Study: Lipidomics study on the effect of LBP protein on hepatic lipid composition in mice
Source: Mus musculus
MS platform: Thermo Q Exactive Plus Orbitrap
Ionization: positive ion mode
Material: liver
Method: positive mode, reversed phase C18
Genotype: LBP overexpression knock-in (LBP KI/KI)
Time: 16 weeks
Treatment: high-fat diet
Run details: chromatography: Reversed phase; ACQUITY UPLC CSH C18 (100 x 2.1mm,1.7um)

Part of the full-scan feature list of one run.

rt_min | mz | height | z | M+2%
12.42 | 903.6586 | 1.3e6 | 1 | 15
12.42 | 851.6436 | 4.7e5 | 1 | 23
12.42 | 971.6467 | 4.3e5 | 1 | -
12.42 | 607.4738 | 3.9e5 | 1 | -
12.42 | 893.6288 | 2.8e5 | - | -
12.42 | 897.6412 | 2.8e5 | 1 | -
12.42 | 203.4188 | 2.6e5 | - | -
12.42 | 913.6127 | 2.3e5 | 1 | -
12.42 | 933.6385 | 2.0e5 | - | -
12.42 | 426.3213 | 1.7e5 | - | -
12.42 | 965.6306 | 1.7e5 | - | -
12.42 | 981.6012 | 1.5e5 | - | -
12.42 | 203.4248 | 1.5e5 | - | -
12.42 | 203.6696 | 1.3e5 | - | -
12.42 | 839.6373 | 1.3e5 | - | -
12.42 | 551.5061 | 1.2e5 | - | -
12.42 | 985.5634 | 1.1e5 | - | -
12.42 | 961.6178 | 9.3e4 | 1 | 70
12.42 | 1040.6371 | 8.6e4 | - | -
12.44 | 795.6145 | 3.7e5 | 1 | -
12.44 | 1186.0246 | 3.1e5 | 1 | -
12.44 | 586.5435 | 2.3e5 | - | -
12.44 | 968.7064 | 1.6e5 | - | -
12.44 | 792.6771 | 1.6e5 | 1 | -
12.44 | 842.6691 | 1.4e5 | - | -
12.44 | 980.5964 | 1.0e5 | - | -
12.44 | 912.6068 | 9.2e4 | - | -
12.47 | 683.5046 | 1.4e6 | 1 | -
12.47 | 1220.3507 | 5.6e5 | 1 | -
12.47 | 690.6071 | 5.1e5 | 1 | -
12.47 | 946.7229 | 2.7e5 | - | -
12.47 | 732.5936 | 2.3e5 | - | -
12.47 | 693.5455 | 2.0e5 | - | -
12.47 | 818.6924 | 9.7e4 | - | -
12.47 | 394.3549 | 8.8e4 | - | -
12.47 | 254.2491 | 7.7e4 | - | -
12.49 | 313.2748 | 1.8e6 | 1 | -
12.49 | 685.5027 | 1.7e6 | 1 | 14
12.49 | 577.5213 | 1.4e6 | 1 | -
12.49 | 945.6300 | 5.9e5 | 1 | -
12.49 | 679.4858 | 5.6e5 | 1 | 28
12.49 | 747.4725 | 3.7e5 | 1 | -
12.49 | 595.5329 | 3.3e5 | - | -
12.49 | 838.6334 | 2.9e5 | - | -
12.49 | 819.6981 | 2.4e5 | 1 | -
12.49 | 894.6324 | 2.0e5 | 1 | -
12.49 | 753.4902 | 1.9e5 | - | -
12.49 | 935.5992 | 1.4e5 | - | -
12.49 | 656.5861 | 1.4e5 | - | -
12.49 | 786.6058 | 1.0e5 | - | -
12.49 | 350.2557 | 9.3e4 | - | -
12.49 | 370.3331 | 9.1e4 | - | -
12.49 | 283.1552 | 8.1e4 | - | -
12.49 | 587.4742 | 7.9e4 | - | -
12.51 | 877.6421 | 1.6e6 | 1 | 17
12.51 | 825.6280 | 6.1e5 | 1 | 21
12.51 | 887.5956 | 4.2e5 | - | -
12.51 | 871.6247 | 3.3e5 | 1 | -
12.51 | 867.6121 | 3.1e5 | 1 | 57
12.51 | 810.1560 | 2.8e5 | - | -
12.51 | 675.4735 | 2.6e5 | - | -
12.51 | 939.6132 | 2.4e5 | 1 | -
12.51 | 907.6206 | 2.3e5 | 1 | -
12.51 | 886.5907 | 2.3e5 | - | -
12.51 | 815.4605 | 2.1e5 | - | -
12.51 | 708.5112 | 2.0e5 | - | -
12.51 | 1013.6182 | 1.8e5 | 1 | -
12.51 | 929.6044 | 1.7e5 | - | -
12.51 | 202.4103 | 1.6e5 | - | -
12.51 | 955.5832 | 1.6e5 | - | -
12.51 | 1023.5733 | 1.5e5 | - | -
12.51 | 1007.6018 | 1.4e5 | - | -
12.51 | 840.6426 | 1.4e5 | - | -
12.51 | 236.1686 | 1.1e5 | - | -
12.51 | 300.2182 | 9.3e4 | - | -
12.51 | 312.2266 | 9.3e4 | - | -
12.51 | 584.4763 | 9.1e4 | - | -
12.51 | 290.2702 | 9.0e4 | - | -
12.51 | 265.1446 | 8.6e4 | - | -
12.54 | 339.2907 | 2.4e6 | 1 | -
12.54 | 1238.0552 | 2.1e6 | 1 | 36
12.54 | 315.2543 | 9.9e4 | - | -
12.56 | 1264.0708 | 2.0e6 | 1 | 37
12.56 | 711.5183 | 1.5e6 | 1 | -
12.56 | 603.5379 | 1.2e6 | 1 | -
12.56 | 666.6070 | 9.8e5 | 1 | -
12.56 | 705.5011 | 4.6e5 | - | -
12.56 | 621.5495 | 3.4e5 | 1 | -
12.56 | 701.4899 | 3.3e5 | 1 | 39
12.56 | 773.4893 | 2.2e5 | - | -
12.56 | 763.4828 | 1.9e5 | - | -
12.56 | 728.5067 | 1.7e5 | - | -
12.56 | 537.1692 | 9.0e4 | - | -
12.56 | 503.4160 | 7.8e4 | - | -
12.58 | 876.8050 | 1.2e6 | 1 | 28
12.58 | 874.7892 | 7.3e5 | - | -
12.58 | 850.7896 | 2.7e5 | - | -
12.58 | 853.8089 | 2.3e5 | - | -
12.58 | 880.8361 | 2.2e5 | 1 | -
12.58 | 1041.3421 | 1.4e5 | - | -
